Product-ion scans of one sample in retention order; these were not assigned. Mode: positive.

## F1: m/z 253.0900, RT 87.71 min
210.983 100
235.116 60
195.001 20
192.971 16
168.998 10
217.167 9
207.184 6
178.976 5
197.062 5
210.171 4
236.075 4
137.065 3
123.063 3
100.137 3
225.214 3
177.019 3
194.017 2
175.009 2
181.088 2

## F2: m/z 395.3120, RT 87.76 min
377.266 100
335.183 26
359.343 23
378.153 16
349.190 11
109.057 10
151.065 10
307.188 9
193.125 9
165.104 9
321.289 9
137.048 9
179.101 9
123.143 8
263.163 8
337.226 7
233.198 7
265.214 6
295.218 6
191.121 6
237.046 6
333.214 6

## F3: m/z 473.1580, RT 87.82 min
195.036 100
237.083 36
103.075 21
417.220 17
116.968 14
267.120 13
361.156 12
255.121 11
123.041 9
296.942 9
209.078 9
181.084 8
341.157 7
281.135 6
325.165 5
197.079 5
195.098 4
193.083 4
399.199 4
253.141 4
137.058 4
100.112 4

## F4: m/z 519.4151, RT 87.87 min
501.437 100
459.317 29
461.378 25
445.285 24
502.289 23
500.683 17
387.283 16
503.134 14
483.478 14
474.381 12
457.434 10
313.151 9
431.321 9
389.248 9
403.260 8
419.299 8
357.199 8
267.141 8
253.115 8
281.083 8
327.214 8
311.172 8

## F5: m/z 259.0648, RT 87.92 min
241.097 100
216.962 69
242.049 53
199.107 27
171.166 23
213.047 21
156.979 20
168.967 19
203.050 15
189.198 13
215.075 13
201.254 11
175.059 8
159.147 7
173.113 7
126.047 7
195.185 7
177.204 7
139.109 6
198.236 5
218.025 5
223.069 5

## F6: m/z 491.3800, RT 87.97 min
473.413 100
431.334 55
403.221 26
435.268 21
433.440 20
449.767 20
474.336 19
417.441 15
455.258 14
329.223 12
333.214 11
391.373 11
445.436 11
446.319 10
482.951 9
472.548 8
447.323 8
463.394 7
392.320 7
269.142 6
416.753 6
195.075 6

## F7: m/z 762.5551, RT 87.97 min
184.073 100
100.112 69
551.327 11
607.390 8
495.265 6
185.077 4
125.000 3

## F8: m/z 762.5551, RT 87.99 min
663.478 100
183.962 28
607.433 10
744.724 9
621.499 3
577.570 3
702.649 2
507.086 2
505.154 2
743.899 2

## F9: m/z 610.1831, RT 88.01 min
355.070 100
285.010 30
221.084 29
299.062 17
149.045 17
281.051 14
239.095 12
400.984 12
283.263 10
415.036 9
418.995 6
344.977 5
266.999 4
167.055 3
100.112 3
225.043 2
311.294 2

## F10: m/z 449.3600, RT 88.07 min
291.149 100
290.158 99
141.056 76
142.084 75
431.375 74
289.100 42
309.169 40
308.208 27
389.354 27
85.099 26
143.045 18
432.239 16
391.316 15
307.187 10
413.449 9
100.067 9
361.363 9
433.233 7
319.309 6
335.287 5
375.247 5
403.467 5

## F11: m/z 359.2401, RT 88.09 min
341.210 100
342.225 50
299.230 45
313.324 25
323.297 25
123.012 25
271.149 19
285.327 17
255.191 17
303.123 16
301.183 16
197.150 15
317.207 15
229.105 14
211.057 13
300.140 12
178.961 12
137.071 12
295.182 9
213.162 9
281.245 8
163.103 8

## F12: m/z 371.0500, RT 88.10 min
195.036 100
116.968 14
329.008 11
310.997 10
268.950 8
371.055 5
353.044 4
159.015 3
106.086 2
192.898 2
118.984 2

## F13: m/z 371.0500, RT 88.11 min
259.108 100
355.068 100
328.975 97
353.194 50
241.059 40
128.981 35
146.994 25
194.995 22
352.418 15
311.077 14
294.979 13
268.338 11
354.176 9
313.118 8
223.147 7
283.124 7
110.999 7
255.135 6
239.170 6
253.116 6
202.988 5
237.130 5

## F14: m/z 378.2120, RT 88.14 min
360.357 100
361.279 50
343.163 21
320.150 18
318.062 17
359.360 16
333.297 16
319.140 15
342.291 13
97.132 13
321.212 13
123.036 11
113.058 11
248.071 10
115.129 9
290.177 9
99.122 9
316.225 8
265.190 8
95.078 8
179.186 7
169.115 7

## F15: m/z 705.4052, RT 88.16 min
469.324 100
258.988 56
687.645 18
645.373 11
579.414 9
184.076 6
573.478 5
688.773 4
686.716 4
575.403 4
646.670 4
617.488 4
631.428 3
515.270 3
559.388 3
463.326 3
255.084 2
647.521 2
469.969 2
501.447 2
661.547 2
587.688 2

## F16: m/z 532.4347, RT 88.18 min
515.353 100
514.371 53
472.446 23
433.353 22
474.332 15
473.486 9
490.452 8
444.264 7
488.375 7
475.377 7
402.235 6
497.326 6
413.878 5
455.107 5
516.367 4
291.216 4
309.140 4
489.290 4
432.385 4
368.379 4
419.214 4
500.477 4

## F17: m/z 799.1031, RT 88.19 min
184.073 100
429.065 38
146.981 11
314.921 11
739.557 10
120.966 9
100.111 9
185.076 9
593.592 7
780.680 7
740.565 6
123.042 6
499.578 6
226.964 6
212.940 6
615.143 5
197.077 5
658.587 5
475.292 5
200.092 5

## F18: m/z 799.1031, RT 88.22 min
739.673 100
780.790 57
781.701 52
740.628 33
755.682 28
184.160 21
737.769 15
753.851 13
763.831 13
411.116 13
741.561 13
738.618 13
429.005 10
605.205 10
712.996 9
669.491 8
723.643 8
657.641 8
711.797 8
756.632 8
724.715 7
607.473 7

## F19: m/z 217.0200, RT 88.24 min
199.071 100
157.105 95
173.151 76
155.129 32
176.012 25
200.108 15
157.971 14
161.084 13
147.133 12
189.103 11
175.126 11
111.078 9
185.145 8
198.189 6
160.105 6
144.962 6
159.109 6
119.093 6
156.004 5
172.030 4
183.108 4
171.036 4

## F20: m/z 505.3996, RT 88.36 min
487.415 100
445.404 34
447.303 23
488.378 18
417.270 18
431.366 12
459.521 9
446.688 9
469.350 8
343.182 7
281.083 6
441.336 6
297.213 6
123.067 5
365.254 5
359.226 5
427.222 5
461.425 5
358.144 5
477.446 5
215.106 5
457.455 4

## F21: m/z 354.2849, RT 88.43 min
103.043 100
175.009 71
337.185 31
336.354 7

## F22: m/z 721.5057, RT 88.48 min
184.073 100
185.076 15
123.042 8
100.111 5
545.189 5
570.653 5
340.395 5
541.715 5
197.784 4
353.173 4
317.225 4
255.293 4
133.009 4
312.956 4
274.726 4
205.056 4
95.103 4

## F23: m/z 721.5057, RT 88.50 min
703.723 100
661.561 76
703.019 66
663.454 41
184.023 39
591.580 34
647.400 26
589.538 25
623.547 25
559.399 20
549.338 20
633.334 20
547.291 19
517.322 19
531.485 18
689.553 18
503.464 18
527.321 16
704.665 16
489.492 16
469.304 15
659.569 15

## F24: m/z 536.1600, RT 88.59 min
299.062 100
281.051 79
415.037 61
149.045 49
476.870 37
359.029 17
417.857 15
344.977 14
503.107 11
221.084 10
341.018 10
167.055 9
223.063 9
239.095 5
326.965 4
100.112 4
320.919 4
451.862 4
358.845 4
434.860 3
147.065 3
297.083 3

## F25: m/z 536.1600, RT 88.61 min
519.081 100
503.091 38
281.005 23
517.525 5
519.802 3

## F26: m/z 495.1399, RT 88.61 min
259.065 100
439.203 26
383.141 16
327.077 4
217.018 2

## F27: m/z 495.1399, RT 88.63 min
259.068 100
439.263 21
477.418 6
435.386 4
476.542 4
437.402 2

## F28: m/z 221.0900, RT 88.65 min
221.088 100
118.984 34
161.031 30
179.041 9
104.968 3
116.968 2
132.999 2
160.927 1
102.953 1
136.994 1

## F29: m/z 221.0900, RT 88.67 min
203.111 100
161.093 67
165.097 18
177.152 16
179.073 16
125.063 13
193.166 11
175.120 10
148.986 7
109.091 6
123.083 6
162.021 5
178.094 5
83.021 5
112.974 4
59.053 4
137.079 4
121.121 4
124.006 4
184.988 3
147.031 3
186.188 2

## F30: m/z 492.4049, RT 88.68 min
270.242 100
100.112 78
109.101 71
137.057 70
95.085 64
123.042 63
123.117 57
97.101 49
211.095 48
181.082 47
435.040 40
433.299 36
257.048 35
437.183 35
405.318 32
235.089 31
387.196 30
177.039 29
101.115 28
280.796 27
165.089 27
392.032 27

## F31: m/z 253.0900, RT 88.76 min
168.984 100
108.927 53
211.031 22
132.963 17
126.937 11
116.968 6
179.068 5
100.112 5
195.036 5
150.973 5
235.167 5
195.100 4
123.080 3
109.101 3
211.154 3
149.132 3
217.159 3
95.086 3
177.126 2
123.117 2

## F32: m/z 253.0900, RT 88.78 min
210.906 100
235.138 47
194.963 15
192.991 13
217.087 9
59.076 7
168.951 6
207.188 6
179.021 5
123.105 5
197.052 4
151.137 3
181.071 3
177.195 3
155.050 3
125.083 2
137.057 2

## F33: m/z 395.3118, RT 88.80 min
377.319 100
335.314 38
123.037 14
151.120 14
337.138 14
378.249 13
359.321 12
349.308 11
109.143 10
193.117 10
191.195 10
307.233 10
165.109 9
235.243 8
333.336 7
279.184 7
125.073 7
293.261 7
137.119 6
111.080 6
353.309 6
263.249 5

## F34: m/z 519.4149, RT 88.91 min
501.423 100
519.409 87
459.383 28
461.401 27
502.416 23
445.275 19
313.197 14
255.033 13
389.288 12
460.365 10
503.239 10
387.285 9
457.408 9
483.701 8
327.206 8
431.325 8
281.174 8
446.488 8
500.591 7
195.076 7
357.185 6
420.350 6

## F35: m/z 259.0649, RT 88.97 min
217.039 100
241.211 81
242.140 54
157.084 50
199.121 28
203.176 26
201.212 24
175.209 22
198.199 17
215.181 16
177.139 10
185.129 9
212.196 8
163.105 8
133.021 8
121.124 8
135.132 8
187.187 8
115.067 7
193.163 5
217.928 5
195.110 5

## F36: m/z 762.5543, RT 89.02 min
184.073 100
100.112 62
495.266 13
551.327 8
125.000 5
185.077 5
439.203 3

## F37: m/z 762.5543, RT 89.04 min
663.498 100
184.019 32
744.735 12
607.538 9
745.788 6
577.639 3
702.721 3
688.583 2
726.825 2
717.937 2
701.763 2

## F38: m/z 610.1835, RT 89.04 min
355.070 100
285.010 30
221.084 26
299.062 17
149.045 16
281.051 14
239.095 13
400.984 12
283.263 10
415.037 9
418.996 6
344.976 5
266.999 5
100.112 3
167.056 3
225.043 2
311.295 2

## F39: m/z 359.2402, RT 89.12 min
341.172 100
271.121 41
342.197 39
299.182 32
211.062 22
285.133 18
313.212 14
314.044 14
323.197 14
316.188 13
197.193 13
123.052 12
237.074 12
317.100 11
315.075 11
137.016 11
301.145 10
275.087 10
281.169 8
317.848 7
213.121 6
149.075 6

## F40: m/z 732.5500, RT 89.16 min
183.996 100
714.591 27
715.497 23
672.509 7
674.548 4
496.400 3
591.677 3
696.603 3
364.260 3
365.291 2
602.464 2

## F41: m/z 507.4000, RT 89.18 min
489.399 100
462.410 97
447.373 30
449.993 27
448.383 12
490.371 11
461.279 11
449.308 11
471.390 9
433.275 8
271.133 6
377.203 6
419.471 5
279.177 4
463.362 4
393.389 4
465.566 4
333.249 4
335.204 4
445.305 4
391.408 4
123.078 4

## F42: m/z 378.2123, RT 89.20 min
360.273 100
361.235 74
318.227 25
319.245 19
343.188 18
320.215 15
99.067 15
290.348 13
97.083 12
342.345 12
123.124 12
293.118 10
315.241 10
157.082 10
101.122 10
155.148 10
333.268 10
115.003 10
209.182 9
291.226 9
151.163 9
163.125 8

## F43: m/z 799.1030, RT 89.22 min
184.073 100
429.066 43
100.112 14
146.981 14
123.042 13
314.922 12
739.572 9
740.549 9
428.065 8
239.096 7
164.007 7
326.353 7
369.726 6
792.494 6
561.732 6
529.072 6
124.101 6
116.873 5
169.964 5
190.014 5

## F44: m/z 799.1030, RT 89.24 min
739.622 100
781.770 96
780.959 59
740.751 44
755.497 37
184.025 23
756.573 21
711.818 15
713.864 13
763.743 13
741.658 12
753.864 12
552.508 12
657.669 11
605.214 11
637.541 11
410.896 11
547.349 11
429.094 11
710.761 10
669.514 10
782.790 9

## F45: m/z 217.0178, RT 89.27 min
157.058 100
199.033 71
155.069 64
175.994 61
173.067 51
175.154 23
147.135 21
157.977 20
200.119 11
111.096 11
189.145 10
185.145 9
159.089 8
114.993 7
198.157 6
129.043 5
107.127 4
156.151 4
161.146 4
173.856 4
117.078 4
133.052 3

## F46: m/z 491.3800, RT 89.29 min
473.329 100
431.318 32
403.121 17
474.355 17
455.319 17
435.249 14
433.342 12
482.908 10
361.230 9
449.447 9
417.307 8
392.320 7
450.071 7
329.201 7
429.353 6
333.268 6
445.448 6
375.267 6
391.301 6
377.281 5
434.443 5
432.172 5

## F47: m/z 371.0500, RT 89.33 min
328.955 100
355.085 99
259.105 94
353.171 39
241.035 28
195.079 28
129.059 27
147.040 23
311.107 23
295.044 14
352.341 13
313.142 9
268.255 9
253.123 8
297.213 7
354.240 6
182.957 6
255.090 6
209.097 5
283.071 5
239.260 5
111.047 5

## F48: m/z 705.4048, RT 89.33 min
259.065 100
184.073 53
469.327 20
579.363 11
181.083 7
453.215 7
123.042 5
253.142 5
211.094 4
100.112 4
195.099 4
512.896 4
680.754 4
674.079 4
380.303 3
170.219 3
655.636 3
188.081 3
191.768 3
113.989 3
572.590 3
117.090 3

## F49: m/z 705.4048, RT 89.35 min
469.354 100
258.991 55
687.593 18
579.426 11
645.446 10
183.988 6
647.504 5
517.386 5
631.445 3
470.209 3
673.450 3
617.483 3
573.558 3
688.792 2
659.463 2
686.783 2
515.450 2
559.503 2
501.467 2
643.696 2
453.316 2

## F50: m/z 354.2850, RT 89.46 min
103.063 100
175.073 64
337.237 28

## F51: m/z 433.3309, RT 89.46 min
98.984 100
149.023 31
210.950 15
208.953 11
238.998 3

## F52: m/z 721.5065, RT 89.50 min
703.553 100
661.460 98
591.361 33
702.892 33
184.122 31
663.448 30
647.361 24
704.382 22
595.420 19
623.545 19
517.363 17
559.263 17
531.531 16
547.470 16
477.313 15
633.445 15
457.320 14
589.596 14
515.526 13
533.414 12
489.414 12
575.479 11

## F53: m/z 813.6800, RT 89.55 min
183.969 100
795.686 45
628.657 18
754.686 8
753.589 7
796.647 6
755.636 5
728.676 4
673.559 4
725.683 4
771.562 3
751.788 2
627.584 2
739.486 2
756.700 2

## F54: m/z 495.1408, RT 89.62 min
259.065 100
439.203 24
383.140 15
327.078 3
217.018 2

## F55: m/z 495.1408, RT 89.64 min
258.978 100
439.177 20
477.308 6
435.287 5
476.430 3

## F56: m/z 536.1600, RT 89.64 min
299.062 100
281.051 83
415.036 62
149.045 51
476.870 35
417.857 20
344.976 17
359.028 16
223.063 11
167.055 11
221.084 11
341.018 10
320.919 7
503.108 6
239.095 6
451.861 5
326.965 4
147.066 4
100.112 4
302.908 4
358.845 3
322.914 3

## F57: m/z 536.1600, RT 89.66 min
519.070 100
503.090 35
280.998 22
519.839 4
517.569 4

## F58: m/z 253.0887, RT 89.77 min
168.984 100
108.927 87
132.963 26
211.031 20
126.937 16
116.968 9
100.112 7
150.973 7
195.100 6
195.036 6
179.067 5
109.101 5
123.080 4
235.165 4
95.086 4
123.117 4
149.132 4
217.158 4
121.101 3
177.127 3
211.153 3
90.916 3

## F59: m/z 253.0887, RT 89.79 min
210.982 100
235.176 56
195.055 16
193.030 15
217.229 12
207.242 8
168.970 8
236.089 4
178.980 3
165.121 3
153.129 3
225.217 3
137.132 3
195.988 3
123.117 3
109.098 2

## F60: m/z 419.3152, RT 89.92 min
275.042 100
127.041 56
293.130 23
401.326 21
419.316 19
85.077 15
148.934 12
261.102 7
359.129 7
289.013 7
331.309 6
363.192 6
361.179 5
113.091 4
345.108 4
402.329 4
377.176 4
141.057 3
307.093 3
122.978 3
195.101 3
279.137 2

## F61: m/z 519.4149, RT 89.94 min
501.410 100
459.323 41
502.402 29
445.314 24
503.230 18
461.247 17
313.187 11
255.268 10
475.476 10
473.403 10
431.464 10
443.280 10
327.254 9
500.471 9
371.194 9
389.409 8
510.524 7
460.334 6
325.309 6
447.355 6
425.296 6
337.263 6

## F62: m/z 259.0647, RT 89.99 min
241.162 100
217.087 90
199.186 39
242.166 30
156.954 23
185.058 21
201.247 18
163.062 17
198.168 11
203.229 11
213.121 10
200.057 10
223.073 9
215.142 8
183.143 7
171.083 7
129.028 7
138.026 5
158.110 5
97.135 4
232.815 4
175.140 4

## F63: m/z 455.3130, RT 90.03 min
455.307 100
437.313 12
395.273 5
325.128 4
397.164 4
438.268 4
367.239 3
315.149 3
381.171 3
323.119 3
329.106 3
307.186 2
267.146 2
399.210 2
209.029 2
409.418 1
295.103 1
419.257 1
265.022 1
413.291 1
237.130 1
377.291 1

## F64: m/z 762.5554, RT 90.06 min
184.073 100
100.112 57
495.265 14
551.328 8
125.000 5
185.077 5
607.391 2
439.203 2

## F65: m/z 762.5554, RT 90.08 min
663.461 100
183.994 28
744.658 10
607.443 9
745.718 3
664.461 3
577.651 3
507.189 2
184.931 2

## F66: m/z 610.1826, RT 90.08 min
355.070 100
221.084 28
285.010 28
299.062 20
149.045 16
281.051 15
239.095 12
400.984 12
283.263 9
415.037 8
418.996 6
266.999 6
344.975 5
167.055 3
100.112 2

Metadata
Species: Mus musculus
Acquired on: LTQ Orbitrap Velos
Material: lung
Method: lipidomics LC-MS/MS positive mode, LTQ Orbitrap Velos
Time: 2 days
Title: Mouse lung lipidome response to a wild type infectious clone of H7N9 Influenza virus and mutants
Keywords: omics, lipidomics, H7N9
